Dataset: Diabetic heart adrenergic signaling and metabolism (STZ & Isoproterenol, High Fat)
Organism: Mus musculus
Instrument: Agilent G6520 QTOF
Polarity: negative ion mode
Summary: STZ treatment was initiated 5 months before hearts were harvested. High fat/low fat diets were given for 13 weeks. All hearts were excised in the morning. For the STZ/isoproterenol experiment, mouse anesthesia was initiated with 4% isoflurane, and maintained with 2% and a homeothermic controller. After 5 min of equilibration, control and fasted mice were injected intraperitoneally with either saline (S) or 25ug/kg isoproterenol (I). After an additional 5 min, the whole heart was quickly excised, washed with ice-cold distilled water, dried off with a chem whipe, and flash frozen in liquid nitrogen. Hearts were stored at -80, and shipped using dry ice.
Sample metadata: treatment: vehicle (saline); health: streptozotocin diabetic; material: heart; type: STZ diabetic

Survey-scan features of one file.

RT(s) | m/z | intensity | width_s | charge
1475 | 116.950 | 1.6e3 | 46 | -
1475 | 138.930 | 1.1e3 | 57 | -
1475 | 377.461 | 8.5e2 | 17 | -
1476 | 114.995 | 9.0e2 | 16 | -
1476 | 291.482 | 8.8e2 | 15 | -
1476 | 230.653 | 8.8e2 | 16 | -
1476 | 176.036 | 8.6e2 | 8 | -
1477 | 506.007 | 1.3e3 | 15 | -
1477 | 347.477 | 8.3e2 | 13 | -
1478 | 346.040 | 3.8e3 | 14 | -
1478 | 581.974 | 2.6e3 | 12 | 1
1478 | 299.487 | 2.5e3 | 15 | 2
1478 | 274.867 | 1.7e3 | 47 | -
1478 | 506.003 | 1.6e3 | 8 | -
1478 | 238.503 | 1.1e3 | 11 | -
1478 | 330.901 | 9.5e2 | 8 | -
1479 | 290.482 | 3.7e3 | 15 | 2
1479 | 499.999 | 3.3e3 | 14 | 1
1479 | 269.504 | 2.9e3 | 10 | 2
1479 | 338.475 | 2.7e3 | 18 | -
1479 | 599.985 | 2.1e3 | 12 | 1
1479 | 352.840 | 1.2e3 | 46 | -
1479 | 677.959 | 1.2e3 | 14 | -
1479 | 250.045 | 1.2e3 | 16 | -
1480 | 172.513 | 3.0e3 | 16 | -
1480 | 382.082 | 2.8e3 | 14 | -
1480 | 206.056 | 2.4e3 | 15 | -
1480 | 266.075 | 2.0e3 | 16 | -
1480 | 312.483 | 1.7e3 | 13 | 2
1480 | 251.495 | 1.2e3 | 14 | -
1480 | 311.891 | 1.1e3 | 24 | -
1480 | 78.953 | 1.1e3 | 18 | -
1480 | 562.000 | 1.1e3 | 16 | 1
1480 | 418.058 | 9.9e2 | 11 | -
1481 | 309.491 | 2.7e3 | 14 | -
1481 | 260.904 | 1.1e3 | 68 | -
1481 | 342.465 | 1.1e3 | 8 | 2
1481 | 504.002 | 1.0e3 | 13 | -
1481 | 625.979 | 1.0e3 | 12 | -
1481 | 350.845 | 8.8e2 | 24 | -
1482 | 293.876 | 1.5e3 | 39 | -
1482 | 162.068 | 8.2e2 | 13 | -
1483 | 395.849 | 8.2e2 | 46 | -
1484 | 294.874 | 1.2e3 | 51 | -
1485 | 194.901 | 2.4e3 | 11 | -
1489 | 312.891 | 2.2e3 | 160 | -
1489 | 352.841 | 1.0e3 | 31 | -
1490 | 138.932 | 8.9e2 | 14 | -
1494 | 983.958 | 9.5e2 | 33 | -
1494 | 138.929 | 8.7e2 | 15 | -
1495 | 173.947 | 2.1e3 | 287 | -
1495 | 194.911 | 1.7e3 | 12 | -
1497 | 366.871 | 1.0e3 | 26 | -
1501 | 347.023 | 9.0e2 | 39 | -
1501 | 433.272 | 8.8e2 | 27 | -
1503 | 330.896 | 1.0e3 | 8 | -
1504 | 474.818 | 1.0e3 | 13 | -
1505 | 156.936 | 1.5e3 | 129 | -
1505 | 318.869 | 9.7e2 | 62 | -
1505 | 433.276 | 8.6e2 | 44 | -
1510 | 259.908 | 1.7e3 | 218 | -
1511 | 652.020 | 1.4e3 | 11 | -
1511 | 311.891 | 1.1e3 | 48 | -
1511 | 230.904 | 8.5e2 | 25 | -
1517 | 366.869 | 1.3e3 | 15 | -
1518 | 196.893 | 1.7e3 | 76 | -
1518 | 287.897 | 1.6e3 | 71 | -
1518 | 364.874 | 1.5e3 | 7 | -
1518 | 330.900 | 1.1e3 | 23 | -
1518 | 808.084 | 1.0e3 | 9 | -
1520 | 474.820 | 1.3e3 | 12 | -
1521 | 230.902 | 1.0e3 | 52 | -
1522 | 330.895 | 1.1e3 | 10 | -
1525 | 116.952 | 1.6e3 | 117 | -
1527 | 352.843 | 9.6e2 | 24 | -
1528 | 294.875 | 9.8e2 | 60 | -
1533 | 398.844 | 9.0e2 | 75 | -
1535 | 314.892 | 1.0e3 | 26 | -
1537 | 293.877 | 1.0e3 | 25 | -
1538 | 983.964 | 1.1e3 | 56 | -
1539 | 1112.947 | 1.3e3 | 308 | -
1541 | 332.841 | 8.7e2 | 14 | -
1542 | 330.895 | 9.8e2 | 10 | -
1543 | 335.885 | 1.9e3 | 244 | -
1544 | 314.887 | 1.0e3 | 27 | -
1544 | 395.850 | 9.3e2 | 52 | -
1547 | 138.931 | 9.2e2 | 83 | -
1547 | 347.023 | 8.3e2 | 19 | -
1548 | 505.967 | 2.3e3 | 31 | -
1548 | 155.937 | 1.5e3 | 202 | -
1550 | 174.944 | 2.0e3 | 141 | -
1550 | 260.905 | 1.2e3 | 54 | -
1550 | 352.841 | 1.0e3 | 33 | -
1552 | 366.872 | 9.7e2 | 61 | -
1553 | 312.892 | 2.4e3 | 96 | -
1556 | 337.882 | 1.7e3 | 215 | -
1556 | 338.879 | 1.3e3 | 110 | -
1557 | 440.852 | 1.2e3 | 72 | -
1557 | 313.891 | 8.3e2 | 42 | -
1558 | 276.917 | 8.6e2 | 30 | -
